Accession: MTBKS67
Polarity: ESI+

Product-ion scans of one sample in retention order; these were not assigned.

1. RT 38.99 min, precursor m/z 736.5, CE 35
595.3[100]

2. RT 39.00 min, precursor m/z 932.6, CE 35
653.7[100];
841.5[93];
914.4[81];
680.2[73];
708.4[66];
752.2[39];
715.0[34]

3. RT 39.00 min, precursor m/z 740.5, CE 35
599.5[100]

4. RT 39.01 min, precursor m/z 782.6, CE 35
502.6[100];
520.3[77];
764.2[63];
599.3[39];
759.8[32];
672.7[32];
546.1[25];
708.4[25];
685.4[24];
745.5[20];
748.1[19];
307.4[15];
518.4[14];
707.2[13];
585.4[13];
564.0[13];
406.5[10];
610.5[9];
333.5[8];
452.3[7];
735.3[7];
673.4[6]

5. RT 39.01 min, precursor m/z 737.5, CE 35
596.4[100];
595.6[14]

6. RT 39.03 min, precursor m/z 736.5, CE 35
595.4[100]

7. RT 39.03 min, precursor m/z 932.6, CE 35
914.4[100];
791.2[80];
602.3[55];
852.0[40];
677.2[36];
533.4[11]

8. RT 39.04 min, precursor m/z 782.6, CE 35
502.4[100];
520.3[76];
451.4[58];
708.1[55];
760.5[47];
405.2[38];
613.5[35];
652.6[35];
629.5[32];
723.3[31];
763.9[25];
621.1[25];
494.3[23];
691.6[21];
470.5[21];
607.3[20];
773.7[20];
528.6[20];
684.3[20];
599.3[19];
362.6[18];
736.2[17]

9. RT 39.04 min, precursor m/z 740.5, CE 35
599.4[100]

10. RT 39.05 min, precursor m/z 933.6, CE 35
681.2[100];
655.4[82];
592.3[58];
715.4[38];
653.3[27];
816.5[17];
311.2[11]

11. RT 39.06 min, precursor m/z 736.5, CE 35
595.3[100]

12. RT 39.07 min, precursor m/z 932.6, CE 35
506.5[100];
653.5[75];
604.2[59];
669.9[56];
701.6[52];
915.5[40];
666.3[26]

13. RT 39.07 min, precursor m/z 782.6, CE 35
502.4[100];
708.0[83];
763.6[43];
520.3[31];
275.1[28];
444.2[26];
422.3[25];
460.6[20];
651.4[20];
746.2[17];
684.1[16];
425.5[14];
765.2[13];
385.1[13];
610.5[13];
620.4[12];
601.5[12];
598.1[9];
698.2[9];
443.1[8];
504.1[7];
641.6[7]

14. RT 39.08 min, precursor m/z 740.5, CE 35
599.4[100]

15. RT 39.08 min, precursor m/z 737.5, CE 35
596.4[100];
595.8[25]

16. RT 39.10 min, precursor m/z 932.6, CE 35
683.4[100];
305.1[54];
591.2[19];
682.4[19]

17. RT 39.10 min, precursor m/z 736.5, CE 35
595.4[100]

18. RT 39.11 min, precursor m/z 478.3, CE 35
337.3[100]

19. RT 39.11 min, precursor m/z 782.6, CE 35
502.3[100];
520.4[84];
767.2[77];
575.7[67];
641.5[62];
519.3[55];
764.1[55];
730.9[54];
506.9[51];
759.7[48];
737.4[45];
293.1[44];
709.0[40];
363.3[39];
615.8[38];
645.5[37];
504.2[36];
684.4[35];
456.4[33];
385.4[33];
488.1[27];
738.5[20]

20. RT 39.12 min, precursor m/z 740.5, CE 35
599.4[100]

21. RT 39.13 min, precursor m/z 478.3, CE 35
337.2[100]

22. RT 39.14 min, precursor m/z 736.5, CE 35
595.3[100]

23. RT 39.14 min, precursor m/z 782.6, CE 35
520.4[100];
502.5[59];
764.2[54];
599.5[42];
760.1[42];
371.3[34];
552.9[31];
697.5[22];
553.7[21];
748.1[20];
601.5[16];
478.1[15];
698.2[15];
313.6[14];
225.3[14];
433.4[13];
311.3[11];
684.6[10];
342.3[10];
746.3[10];
627.6[9];
595.5[8]

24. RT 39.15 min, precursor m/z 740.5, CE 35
599.4[100]

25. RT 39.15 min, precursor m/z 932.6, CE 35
592.7[100];
915.8[56];
738.6[49];
871.0[46];
914.2[45];
784.4[36];
715.2[32];
605.2[29];
608.9[29];
302.3[25];
550.2[23];
527.0[22];
683.5[22];
650.3[18]

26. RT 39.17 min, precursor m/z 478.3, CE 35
337.3[100]

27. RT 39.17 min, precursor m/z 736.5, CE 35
595.4[100]

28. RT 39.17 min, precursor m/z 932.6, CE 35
553.6[100];
914.8[92];
682.4[81];
791.7[77];
805.9[55];
633.0[35];
681.1[35];
665.4[30];
532.3[16]

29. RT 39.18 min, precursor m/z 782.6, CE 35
502.5[100];
520.3[60];
641.5[26];
764.5[24];
597.7[23];
543.3[18];
443.1[18];
666.4[17];
548.9[14];
386.4[14];
707.9[14];
684.5[13];
553.3[12];
599.6[12];
593.5[10];
763.5[10];
687.5[9];
504.1[9];
538.5[9];
620.3[8];
724.4[6];
736.4[6]

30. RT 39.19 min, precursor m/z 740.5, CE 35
599.5[100]

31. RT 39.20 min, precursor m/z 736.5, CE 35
595.3[100]

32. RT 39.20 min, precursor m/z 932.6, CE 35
868.4[100];
681.7[98];
715.4[88];
790.9[68];
576.3[26];
499.2[22];
501.3[22];
900.2[20]

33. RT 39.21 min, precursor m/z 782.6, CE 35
502.3[100];
520.4[71];
351.3[29];
467.4[26];
651.7[22];
596.5[21];
660.7[17];
764.7[17];
722.3[14];
640.4[12];
475.2[12];
754.7[7];
641.2[6];
708.4[5];
736.0[5];
314.4[5];
504.1[5];
599.0[4]

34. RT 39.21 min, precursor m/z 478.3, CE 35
337.3[100];
349.6[6]

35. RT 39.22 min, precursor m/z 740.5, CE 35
599.4[100]

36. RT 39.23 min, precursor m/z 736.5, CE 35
595.4[100]

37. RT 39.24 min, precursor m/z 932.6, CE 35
914.9[100];
751.9[94];
888.6[33];
681.4[33];
653.4[29];
548.0[28];
714.6[24];
667.4[19];
693.6[8]

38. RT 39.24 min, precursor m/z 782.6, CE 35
502.4[100];
520.4[83];
411.1[56];
708.6[52];
755.4[34];
599.5[29];
616.9[28];
666.6[24];
326.4[21];
611.8[19];
360.1[19];
568.3[17];
503.3[15];
443.2[14];
554.4[12];
470.8[11];
608.2[10];
737.2[9];
764.4[7];
683.8[6]

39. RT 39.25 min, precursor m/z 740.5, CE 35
599.3[100]

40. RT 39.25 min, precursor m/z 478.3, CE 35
337.2[100];
349.6[16];
317.2[9];
338.6[8];
318.2[5];
460.2[4]

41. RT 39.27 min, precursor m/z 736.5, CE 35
595.3[100]

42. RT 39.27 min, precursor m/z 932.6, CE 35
793.1[100];
848.1[73];
770.4[52];
901.3[41];
913.8[38];
721.8[37];
655.1[30];
888.5[28];
594.7[28];
904.5[20];
598.1[19];
523.3[17];
552.4[12];
330.4[10]

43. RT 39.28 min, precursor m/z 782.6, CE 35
502.4[100];
520.3[94];
771.1[48];
764.2[36];
641.5[25];
694.8[20];
523.9[19];
506.5[18];
698.9[16];
569.5[16];
501.8[15];
707.8[14];
504.2[12];
736.0[12];
580.6[12];
651.4[12];
597.6[11];
456.4[10];
650.8[9];
652.5[8];
767.5[8];
455.2[7]

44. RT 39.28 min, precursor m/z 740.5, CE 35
599.4[100]

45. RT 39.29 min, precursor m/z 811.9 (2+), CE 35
737.5[100];
680.9[48];
736.7[46];
789.0[28];
680.2[26];
723.5[17];
1166.5[15];
667.0[12];
1165.6[12];
794.5[10];
722.7[9];
1223.6[9];
1066.5[8];
666.1[7];
793.8[7];
729.0[6];
802.6[5];
1067.6[5];
1164.5[4]

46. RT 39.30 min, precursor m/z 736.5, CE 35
595.3[100]

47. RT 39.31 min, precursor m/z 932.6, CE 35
332.9[100];
752.0[55];
470.4[31];
873.4[30];
554.2[25];
634.4[23];
761.6[18]

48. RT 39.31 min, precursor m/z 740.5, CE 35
599.4[100]

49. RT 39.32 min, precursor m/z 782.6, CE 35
502.6[100];
764.4[38];
652.3[26];
501.7[18];
599.4[17];
763.7[17];
592.5[15];
638.9[15];
520.3[15];
750.4[9];
707.6[9];
738.5[8];
649.8[7];
596.3[7];
723.1[7];
470.1[7];
454.3[6];
500.8[5];
638.0[5];
539.4[5]

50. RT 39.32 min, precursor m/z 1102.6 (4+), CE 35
666.4[100];
665.3[98];
1084.6[41];
1044.4[34];
486.2[34];
648.3[22];
485.4[18];
608.4[16];
989.6[16];
971.6[14];
647.2[14];
339.0[13];
892.4[10];
893.3[10];
598.3[8];
607.0[7];
1074.6[6];
487.3[6];
746.2[5];
633.3[5];
747.0[4];
504.1[4]

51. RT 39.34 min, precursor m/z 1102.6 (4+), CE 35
666.4[100];
665.2[79];
1084.7[70];
1044.4[50];
486.3[38];
647.3[31];
665.8[30];
648.3[26];
485.4[24];
608.3[15];
892.3[15];
487.3[12];
971.4[11];
893.4[11];
607.4[9];
339.3[8];
1990.4[6];
989.4[6];
1074.6[6];
504.2[5];
948.3[5];
536.8[5]

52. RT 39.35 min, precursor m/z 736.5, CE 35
595.4[100]

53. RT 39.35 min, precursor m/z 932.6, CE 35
715.3[100];
716.2[79];
531.4[64];
738.3[51];
768.6[49];
696.2[40];
770.4[35];
914.7[34];
596.9[13];
752.3[11];
533.5[7]

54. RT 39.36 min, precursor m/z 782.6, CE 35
502.4[100];
520.1[41];
704.7[27];
668.9[21];
654.9[13];
684.4[12];
748.5[12];
699.5[8];
429.4[7];
670.1[6];
682.7[6];
694.0[5];
313.4[5];
695.1[5];
761.5[5];
304.1[5];
641.8[4]

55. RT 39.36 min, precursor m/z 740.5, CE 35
599.3[100]

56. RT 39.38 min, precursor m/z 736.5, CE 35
595.4[100]

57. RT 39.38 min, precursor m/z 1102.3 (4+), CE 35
666.3[100];
665.2[62];
1084.6[46];
1044.3[31];
648.1[24];
485.4[17];
647.2[16];
893.6[14];
486.3[14];
608.2[7];
892.5[7];
971.4[7];
391.3[6];
1069.3[6];
746.1[5];
1074.6[5];
487.2[5];
860.4[5];
891.7[4];
599.3[4];
514.0[4]

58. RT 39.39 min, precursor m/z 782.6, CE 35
502.4[100];
520.4[49];
722.1[26];
763.9[25];
699.5[16];
641.5[14];
729.8[13];
549.3[13];
621.2[10];
455.2[10];
650.4[9];
599.0[8];
530.3[8];
452.1[8];
317.3[6];
251.3[6];
577.2[6];
736.3[5];
245.3[5];
555.1[5];
664.2[5];
595.8[5]

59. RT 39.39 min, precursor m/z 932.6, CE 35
636.3[100];
913.0[70];
816.6[70];
324.9[65];
681.4[43];
604.2[36];
843.0[35];
405.1[31]

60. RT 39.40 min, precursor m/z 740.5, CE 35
599.4[100]
